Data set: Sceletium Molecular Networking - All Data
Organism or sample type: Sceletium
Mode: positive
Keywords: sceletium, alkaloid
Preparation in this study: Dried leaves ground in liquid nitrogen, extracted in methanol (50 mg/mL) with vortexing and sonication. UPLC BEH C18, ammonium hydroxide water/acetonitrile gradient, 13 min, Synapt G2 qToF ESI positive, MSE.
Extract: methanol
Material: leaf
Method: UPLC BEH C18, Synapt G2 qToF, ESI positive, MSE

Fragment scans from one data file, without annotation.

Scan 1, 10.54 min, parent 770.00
strong (>30%): 147.115 564.288 654.591 655.599 656.620 682.631
medium (5-30%): 93.071 133.104 135.117 145.103 161.131 187.149 241.199 255.211 280.262 395.366 577.521 595.476 613.480 669.625 670.639 683.636

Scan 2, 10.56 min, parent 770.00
strong (>30%): 105.071 107.083 135.116 145.104 147.120 173.134 199.150 227.177 262.255 283.267 313.274 413.383 523.474 549.494 564.267 577.516 611.478 654.603 655.589 664.616 682.637 683.638

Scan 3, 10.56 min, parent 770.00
strong (>30%): 107.084 119.084 133.102 135.121 145.103 173.133 175.150 199.152 283.266 313.274 335.259 413.381 611.469 654.602 668.619 682.636 683.642
medium (5-30%): 95.086 121.103 215.131 411.359 684.650

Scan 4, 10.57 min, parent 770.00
strong (>30%): 105.071 131.086 133.102 145.101 147.120 149.134 161.135 173.133 185.134 187.148 283.263 313.278 413.378 564.286 611.477 654.602 665.619 668.615 682.643 683.635
medium (5-30%): 335.264 613.478

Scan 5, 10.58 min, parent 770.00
strong (>30%): 107.087 133.104 135.120 159.119 161.132 283.266 335.259 399.363 411.358 413.380 414.378 551.506 564.291 611.456 654.604 655.604 656.621 657.625 664.629 668.619 682.633 683.637

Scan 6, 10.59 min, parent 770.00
strong (>30%): 95.085 107.085 109.103 121.099 133.100 135.117 145.101 157.102 159.114 283.263 313.268 335.237 335.261 413.379 550.274 589.491 628.379 654.607 655.621 669.628 682.634 683.624

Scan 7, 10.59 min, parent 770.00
strong (>30%): 81.069 107.086 109.068 109.100 121.102 145.099 147.116 159.118 187.148 262.253 282.276 283.264 413.382 414.385 550.274 564.277 565.297 656.613 664.625 668.620 682.641 683.635

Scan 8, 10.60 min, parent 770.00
strong (>30%): 135.117 145.102 147.119 161.134 283.262 411.358 413.375 550.274 682.639
medium (5-30%): 107.085 119.086 131.088 133.103 159.119 283.247 399.358 551.269 575.497 654.604 668.627 670.647 683.637

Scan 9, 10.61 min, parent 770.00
strong (>30%): 413.375 550.270 654.601 682.641
medium (5-30%): 119.085 133.101 145.102 147.114 149.132 159.119 161.135 173.134 280.042 283.240 313.275 335.260 411.367 551.275 564.283 611.469 664.618 683.634

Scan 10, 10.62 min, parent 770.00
strong (>30%): 413.377 550.269 551.272
medium (5-30%): 95.085 105.071 107.087 133.102 135.115 147.117 149.130 157.115 159.117 173.134 248.071 255.214 283.266 399.366 414.382 552.269 654.605 682.635 683.633

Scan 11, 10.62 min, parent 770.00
strong (>30%): 550.271 551.277
medium (5-30%): 95.086 107.086 109.099 119.086 135.118 147.118 149.130 157.124 159.117 171.118 229.194 248.070 255.209 280.038 283.241 313.274 413.379 564.296 682.644 683.634

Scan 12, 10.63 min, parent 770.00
strong (>30%): 550.274 551.276
medium (5-30%): 119.085 133.102 147.117 157.121 248.067 255.208 283.242 413.377 420.171 564.286 654.606 665.625 682.640
weak (<5%): 173.132 187.150 253.193 411.353 549.492 552.285 683.642

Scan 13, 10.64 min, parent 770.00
strong (>30%): 550.271
medium (5-30%): 109.100 123.119 133.103 145.103 147.116 157.123 159.119 255.205 283.241 413.377 414.382 551.273 551.502 552.276 564.284 654.605 656.621 668.620 682.632
weak (<5%): 248.071 628.373

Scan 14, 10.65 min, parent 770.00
strong (>30%): 413.375 550.273 551.273
medium (5-30%): 109.103 133.102 135.118 149.133 157.104 159.119 248.069 255.213 280.040 283.243 313.277 395.363 414.386 552.269 654.600 656.625 668.620 682.640 683.635

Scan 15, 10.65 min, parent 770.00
strong (>30%): 550.274
medium (5-30%): 109.103 121.101 133.101 135.118 145.102 159.120 161.133 255.205 283.241 283.267 413.361 413.384 414.374 551.271 551.292 552.276 564.284 613.483 636.594 654.588 682.628

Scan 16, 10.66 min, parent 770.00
strong (>30%): 413.380 550.272 551.276
medium (5-30%): 109.100 119.086 121.105 133.102 149.134 161.133 187.148 255.211 280.053 280.262 414.385 564.298 577.510 654.604 656.613 664.620 668.602 682.639 683.642

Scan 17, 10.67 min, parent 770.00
strong (>30%): 413.377 550.273 682.634
medium (5-30%): 95.087 119.087 135.117 145.100 147.120 159.118 173.133 248.071 283.239 335.259 339.290 414.383 537.487 551.274 564.283 656.622 664.630 668.616 683.647

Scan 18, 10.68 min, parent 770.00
strong (>30%): 121.100 413.379 550.272 654.606 682.636
medium (5-30%): 95.085 107.087 109.103 131.085 159.117 161.134 175.147 203.181 248.064 283.265 313.275 335.259 337.283 414.382 551.273 656.614 683.641

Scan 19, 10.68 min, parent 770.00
strong (>30%): 147.120 413.377 550.272 564.286 656.622 682.644 683.646
medium (5-30%): 93.069 109.102 119.086 121.102 123.115 145.100 161.134 171.120 187.149 280.264 283.265 313.274 339.287 551.274 683.611

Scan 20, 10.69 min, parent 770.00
strong (>30%): 107.087 109.102 133.104 147.117 149.133 283.272 413.377 550.270 682.637 683.633
medium (5-30%): 145.101 159.118 171.114 213.161 255.207 283.234 283.245 335.265 337.272 551.275 613.486 654.603

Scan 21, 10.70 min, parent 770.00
strong (>30%): 119.084 133.104 135.115 147.117 161.132 413.375 550.273 551.276 564.286 654.605 664.634 682.633 683.638
medium (5-30%): 81.070 95.085 107.087 109.102 121.103 159.119 171.117 656.619 668.625

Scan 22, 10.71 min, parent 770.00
strong (>30%): 105.070 107.089 121.102 131.086 145.100 159.115 161.134 173.135 269.247 283.268 413.375 414.384 429.367 550.279 564.281 589.486 595.469 656.608 664.620 668.607 682.632 683.643

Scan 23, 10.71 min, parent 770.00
strong (>30%): 135.116 147.118 173.130 283.266 335.259 413.380 550.272 654.600 664.622 668.623 682.640 683.637
medium (5-30%): 107.086 119.086 133.099 145.102 159.114 255.225 262.243 339.289 411.367 429.367

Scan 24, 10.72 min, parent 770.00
strong (>30%): 105.071 107.084 109.101 119.087 121.101 133.102 135.117 145.100 147.120 159.116 161.133 173.133 283.247 283.261 313.274 413.375 429.371 550.273 551.276 564.287 682.642 683.639

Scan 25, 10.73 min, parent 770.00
strong (>30%): 119.084 283.263 550.271 564.286 682.639
medium (5-30%): 95.086 107.088 109.102 121.103 133.101 135.116 145.102 159.119 173.133 199.146 255.234 313.272 411.361 565.292 654.604 664.631 683.643

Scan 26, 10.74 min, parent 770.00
strong (>30%): 121.102 147.116 159.115 283.264 313.273 550.268 564.285 682.637 683.633
medium (5-30%): 105.069 109.099 133.101 135.118 149.130 161.134 283.245 311.249 335.261 411.362 654.600 664.613 684.642

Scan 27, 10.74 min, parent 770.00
strong (>30%): 283.264 411.362 550.272 682.638
medium (5-30%): 105.071 107.086 109.101 119.086 133.104 135.119 149.132 159.117 161.132 262.253 269.222 313.277 335.263 383.323 654.592 663.454 664.626 683.645

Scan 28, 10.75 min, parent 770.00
strong (>30%): 107.087 133.101 135.117 147.118 149.133 159.117 283.265 313.266 550.267 682.634 683.640
medium (5-30%): 93.070 109.102 119.086 145.099 161.132 187.149 201.167 211.147 411.364 564.289 664.618

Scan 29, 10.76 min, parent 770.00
strong (>30%): 109.101 147.117 203.177 550.275 682.629 683.639
medium (5-30%): 119.088 125.097 133.101 159.117 161.139 171.118 175.150 283.264 313.274 335.260 411.361 413.375 495.271 551.276 564.294 663.456

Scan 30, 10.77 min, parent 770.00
strong (>30%): 95.084 107.084 109.100 119.086 121.102 133.102 135.119 145.102 159.121 171.117 173.132 255.210 313.274 411.361 413.370 550.273 564.285 654.602 663.457 680.617 682.637 683.636

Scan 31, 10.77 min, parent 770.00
strong (>30%): 95.086 121.101 133.103 135.119 145.103 147.118 157.100 159.118 171.115 175.148 201.165 283.254 313.277 337.270 411.363 550.271 564.286 663.452 664.459 664.623 682.626 683.640

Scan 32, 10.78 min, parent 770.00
strong (>30%): 121.102 147.116 163.148 283.262 313.272 411.364 412.364 550.273 564.286 663.456 682.637 683.636
medium (5-30%): 95.087 119.087 133.101 135.118 145.103 159.119 177.164 189.163 629.226 664.630
